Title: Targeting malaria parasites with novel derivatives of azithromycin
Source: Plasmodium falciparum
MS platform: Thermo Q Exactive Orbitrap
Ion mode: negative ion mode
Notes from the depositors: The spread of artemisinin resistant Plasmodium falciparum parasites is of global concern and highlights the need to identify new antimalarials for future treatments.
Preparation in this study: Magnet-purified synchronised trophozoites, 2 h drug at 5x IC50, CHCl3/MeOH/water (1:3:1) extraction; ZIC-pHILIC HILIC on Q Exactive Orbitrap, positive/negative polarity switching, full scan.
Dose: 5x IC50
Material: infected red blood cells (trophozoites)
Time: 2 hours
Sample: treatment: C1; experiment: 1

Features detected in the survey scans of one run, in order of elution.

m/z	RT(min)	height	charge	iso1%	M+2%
640.328	13.81	4.8e4	-	-	-
277.051	13.81	4.7e4	-	-	-
372.145	13.81	4.4e4	-	-	-
159.066	13.81	4.2e4	-	-	-
208.935	13.83	1.9e5	-	-	-
118.952	13.83	1.7e5	-	-	-
275.054	13.83	1.0e5	-	-	-
175.061	13.83	9.1e4	-	-	-
289.057	13.83	8.3e4	-	-	-
170.997	13.83	6.7e4	-	-	-
224.166	13.83	5.2e4	-	-	-
487.767	13.83	5.0e4	-	-	-
154.037	13.83	4.9e4	-	-	-
202.072	13.83	4.2e4	-	-	-
699.283	13.83	4.0e4	-	-	-
187.109	13.83	4.0e4	-	-	-
1069.810	13.83	3.9e4	-	-	-
276.037	13.83	3.7e4	-	-	-
157.051	13.83	3.5e4	-	-	-
96.922	13.84	2.8e5	-	-	-
330.754	13.84	1.2e5	-	-	-
210.932	13.84	9.3e4	-	-	-
229.049	13.84	7.5e4	-	-	-
1071.808	13.84	5.0e4	-	-	-
120.046	13.84	4.8e4	-	-	-
542.768	13.84	4.2e4	-	-	-
187.098	13.84	4.0e4	-	-	-
171.066	13.84	3.9e4	-	-	-
655.763	13.84	3.8e4	-	-	-
670.304	13.84	3.6e4	-	-	-
469.064	13.84	3.5e4	-	-	-
328.757	13.86	2.7e5	-	-	-
384.718	13.86	1.5e5	-	-	-
444.674	13.86	1.5e5	-	-	-
165.040	13.86	1.4e5	-	-	-
442.677	13.86	1.3e5	-	-	-
176.057	13.86	1.0e5	-	-	-
119.947	13.86	1.0e5	-	-	-
504.630	13.86	1.0e5	-	-	-
562.589	13.86	9.7e4	-	-	-
500.636	13.86	9.3e4	-	-	-
361.975	13.86	8.7e4	-	-	-
564.586	13.86	7.1e4	-	-	-
558.595	13.86	6.9e4	-	-	-
263.071	13.86	4.5e4	-	-	-
121.944	13.86	3.8e4	-	-	-
390.710	13.86	3.8e4	-	-	-
267.072	13.86	3.8e4	-	-	-
98.955	13.86	3.8e4	-	-	-
434.764	13.86	3.7e4	-	-	-
537.812	13.86	3.7e4	-	-	-
429.808	13.86	3.5e4	-	-	-
272.795	13.88	2.3e5	-	-	-
386.715	13.88	1.3e5	-	-	-
305.045	13.88	1.2e5	-	-	-
560.592	13.88	1.2e5	-	-	-
502.633	13.88	1.1e5	-	-	-
169.098	13.88	1.1e5	-	-	-
214.837	13.88	7.3e4	-	-	-
320.092	13.88	7.3e4	-	-	-
421.930	13.88	7.2e4	-	-	-
382.721	13.88	7.1e4	-	-	-
292.073	13.88	7.0e4	-	-	-
492.721	13.88	6.1e4	-	-	-
506.627	13.88	6.1e4	-	-	-
247.061	13.88	5.4e4	-	-	-
229.083	13.88	5.3e4	-	-	-
477.892	13.88	4.5e4	-	-	-
794.426	13.88	4.3e4	-	-	-
620.548	13.88	4.3e4	-	-	-
477.856	13.88	4.2e4	-	-	-
480.815	13.88	3.9e4	-	-	-
535.814	13.88	3.7e4	-	-	-
424.853	13.88	3.6e4	-	-	-
96.922	13.89	3.0e5	-	-	-
245.089	13.89	2.7e5	-	-	-
324.763	13.89	1.6e5	-	-	-
412.032	13.89	6.4e4	-	-	-
427.811	13.89	3.6e4	-	-	-
471.105	13.91	1.9e5	-	-	-
430.043	13.91	7.5e4	-	-	-
228.099	13.91	4.8e4	-	-	-
440.680	13.91	4.8e4	-	-	-
448.668	13.91	4.5e4	-	-	-
98.957	13.91	4.4e4	-	-	-
158.046	13.91	4.4e4	-	-	-
539.846	13.91	4.0e4	-	-	-
533.106	13.91	3.9e4	-	-	-
166.836	13.91	3.9e4	-	-	-
154.881	13.92	2.5e5	-	-	-
96.959	13.92	1.1e5	-	-	-
446.671	13.92	9.7e4	-	-	-
363.972	13.92	8.2e4	-	-	-
646.979	13.92	4.6e4	-	-	-
510.218	13.92	4.6e4	-	-	-
388.713	13.94	8.8e4	-	-	-
203.890	13.94	6.4e4	-	-	-
587.023	13.94	5.5e4	-	-	-
474.897	13.94	4.9e4	-	-	-
193.018	13.94	4.3e4	-	-	-
589.021	13.94	4.3e4	-	-	-
470.904	13.94	4.2e4	-	-	-
481.886	13.94	4.2e4	-	-	-
419.897	13.94	4.0e4	-	-	-
118.051	13.94	3.6e4	-	-	-
96.981	13.96	1.2e5	-	-	-
205.887	13.96	7.0e4	-	-	-
262.784	13.96	5.6e4	-	-	-
207.884	13.96	4.9e4	-	-	-
98.978	13.96	4.5e4	-	-	-
423.927	13.96	4.2e4	-	-	-
311.894	13.96	4.0e4	-	-	-
597.804	13.96	3.9e4	-	-	-
96.975	13.97	9.8e4	-	-	-
529.064	13.97	7.6e4	-	-	-
92.926	13.97	6.2e4	-	-	-
479.889	13.97	4.9e4	-	-	-
565.041	13.97	4.9e4	-	-	-
387.152	13.97	4.8e4	-	-	-
472.108	13.97	4.2e4	-	-	-
274.792	13.97	3.9e4	-	-	-
263.846	13.97	3.8e4	-	-	-
531.062	13.97	3.5e4	-	-	-
316.115	13.97	3.5e4	-	-	-
304.016	13.99	1.2e5	-	-	-
128.892	13.99	1.1e5	-	-	-
419.933	13.99	5.8e4	-	-	-
479.854	13.99	4.3e4	-	-	-
366.894	13.99	4.0e4	-	-	-
313.891	13.99	3.6e4	-	-	-
154.919	13.99	3.5e4	-	-	-
265.843	13.99	3.4e4	-	-	-
154.928	14.00	5.9e4	-	-	-
309.110	14.00	5.7e4	-	-	-
644.982	14.00	4.0e4	-	-	-
350.103	14.00	3.8e4	-	-	-
200.932	14.02	1.3e5	-	-	-
198.935	14.02	9.4e4	-	-	-
308.936	14.02	5.7e4	-	-	-
395.191	14.02	3.9e4	-	-	-
260.787	14.02	3.5e4	-	-	-
417.901	14.02	3.4e4	-	-	-
132.886	14.04	6.5e4	-	-	-
96.983	14.04	6.4e4	-	-	-
202.929	14.04	6.4e4	-	-	-
472.900	14.04	4.8e4	-	-	-
469.942	14.04	4.7e4	-	-	-
414.942	14.05	4.4e4	-	-	-
465.948	14.05	3.8e4	-	-	-
202.829	14.05	3.5e4	-	-	-
170.046	14.07	1.0e5	-	-	-
467.945	14.07	6.9e4	-	-	-
663.089	14.07	6.6e4	-	-	-
870.470	14.07	6.2e4	-	-	-
331.961	14.07	3.6e4	-	-	-
142.973	14.08	2.5e5	-	-	-
146.025	14.08	3.4e4	-	-	-
144.870	14.10	1.3e5	-	-	-
196.065	14.10	1.1e5	-	-	-
144.970	14.10	9.0e4	-	-	-
160.842	14.10	8.4e4	-	-	-
366.131	14.10	6.3e4	-	-	-
219.071	14.10	5.8e4	-	-	-
115.077	14.10	4.2e4	-	-	-
108.920	14.10	3.4e4	-	-	-
130.889	14.12	1.5e5	-	-	-
354.986	14.12	4.6e4	-	-	-
168.025	14.13	1.5e5	-	-	-
204.825	14.13	6.3e4	-	-	-
359.942	14.13	5.2e4	-	-	-
248.054	14.15	2.4e5	-	-	-
130.051	14.15	2.1e5	-	-	-
98.974	14.15	1.7e5	-	-	-
197.973	14.15	1.4e5	-	-	-
306.938	14.15	7.0e4	-	-	-
202.083	14.15	6.6e4	-	-	-
130.902	14.15	6.4e4	-	-	-
361.938	14.15	5.0e4	-	-	-
166.028	14.16	2.7e5	-	-	-
532.187	14.16	7.0e4	2	55	-
299.986	14.16	5.5e4	-	-	-
96.958	14.18	1.4e5	-	-	-
303.980	14.18	8.1e4	-	-	-
257.078	14.18	7.5e4	-	-	-
250.977	14.18	7.4e4	-	-	-
171.078	14.18	5.4e4	-	-	-
524.062	14.18	3.6e4	-	-	-
306.133	14.20	2.4e5	-	-	-
708.297	14.20	1.2e5	-	-	-
248.980	14.20	9.6e4	-	-	-
125.946	14.20	7.4e4	-	-	-
539.147	14.20	7.1e4	-	-	-
215.054	14.20	6.6e4	-	-	-
246.982	14.20	5.6e4	-	-	-
464.988	14.20	5.3e4	-	-	-
241.012	14.20	5.1e4	-	-	-
261.123	14.20	3.6e4	-	-	-
140.976	14.21	2.8e5	-	-	-
132.868	14.21	2.7e5	-	-	-
195.976	14.21	2.5e5	-	-	-
